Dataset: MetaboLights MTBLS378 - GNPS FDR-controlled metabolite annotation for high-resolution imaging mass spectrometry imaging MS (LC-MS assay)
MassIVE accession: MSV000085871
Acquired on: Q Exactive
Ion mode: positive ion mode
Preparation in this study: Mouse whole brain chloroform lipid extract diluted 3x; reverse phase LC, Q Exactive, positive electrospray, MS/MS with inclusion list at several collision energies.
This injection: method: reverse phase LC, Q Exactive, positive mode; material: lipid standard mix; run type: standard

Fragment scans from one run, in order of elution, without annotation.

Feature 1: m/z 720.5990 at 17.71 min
184.0734 : 9999
86.0970 : 1153
185.0771 : 915
186.0779 : 638
605.5431 : 432
124.9999 : 419
60.0816 : 309

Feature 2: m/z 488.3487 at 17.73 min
488.3483 : 9999
264.2682 : 9433
390.3724 : 997
269.9652 : 460
207.0819 : 456
359.3937 : 436
100.0750 : 395
188.9287 : 395
95.0866 : 363

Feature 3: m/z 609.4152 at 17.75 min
609.4165 : 9999
70.9398 : 3679
184.0741 : 1526
70.9442 : 1200
503.0258 : 393
73.0474 : 377
419.8573 : 363
174.0633 : 360
238.1098 : 358
86.0974 : 307

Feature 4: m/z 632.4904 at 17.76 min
632.4924 : 9999
184.0734 : 2224
425.3264 : 1395
313.2745 : 1104
95.0862 : 585
67.0552 : 422
367.1454 : 346
512.6595 : 322
306.7900 : 320
399.8280 : 311
374.7506 : 299

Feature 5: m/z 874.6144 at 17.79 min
184.0733 : 9999
874.6178 : 3142
86.0970 : 1579
125.0002 : 529

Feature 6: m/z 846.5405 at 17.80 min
184.0734 : 9999
86.0970 : 1129
125.0000 : 503
104.1075 : 393
60.0815 : 340

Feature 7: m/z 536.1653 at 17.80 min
536.1656 : 9999
299.0617 : 8070
167.0554 : 2925
519.1397 : 2636
149.0450 : 1848
91.0579 : 1841
344.9763 : 1722
281.0511 : 1288
503.1080 : 1276
73.0476 : 900
359.0287 : 595
239.0952 : 592
415.0381 : 398
225.0445 : 356

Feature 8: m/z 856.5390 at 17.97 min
184.0733 : 9999
856.5356 : 1484
86.0969 : 1168
124.9998 : 629

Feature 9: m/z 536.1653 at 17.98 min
536.1653 : 9999
299.0617 : 8134
519.1390 : 3220
167.0554 : 2925
91.0580 : 2197
344.9769 : 1710
149.0449 : 1649
503.1081 : 1322
281.0505 : 1128
359.0279 : 906
73.0475 : 837
239.0952 : 660
184.0741 : 416

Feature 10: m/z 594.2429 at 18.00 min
517.1595 : 9999
223.0635 : 6044
225.0429 : 4919
70.9400 : 2817
239.0950 : 2561
91.0578 : 2373
265.1118 : 1999
299.0611 : 1938
359.0290 : 1876
167.0550 : 1842
594.2434 : 1398
445.1209 : 1393
73.0477 : 1280
149.0455 : 1224

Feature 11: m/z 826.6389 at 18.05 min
184.0734 : 9999
86.0970 : 1703
679.4797 : 1477
263.0911 : 1284
567.3530 : 1260
261.0751 : 718
235.0977 : 657
233.0812 : 612
125.0002 : 559
307.0818 : 534
289.0717 : 533
185.0771 : 500
217.0863 : 496
279.0866 : 480

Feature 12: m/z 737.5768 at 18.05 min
184.0733 : 9999
737.5801 : 3974
185.0769 : 2430
186.0781 : 1730
86.0970 : 1246
125.0001 : 625
104.1076 : 409
60.0817 : 333
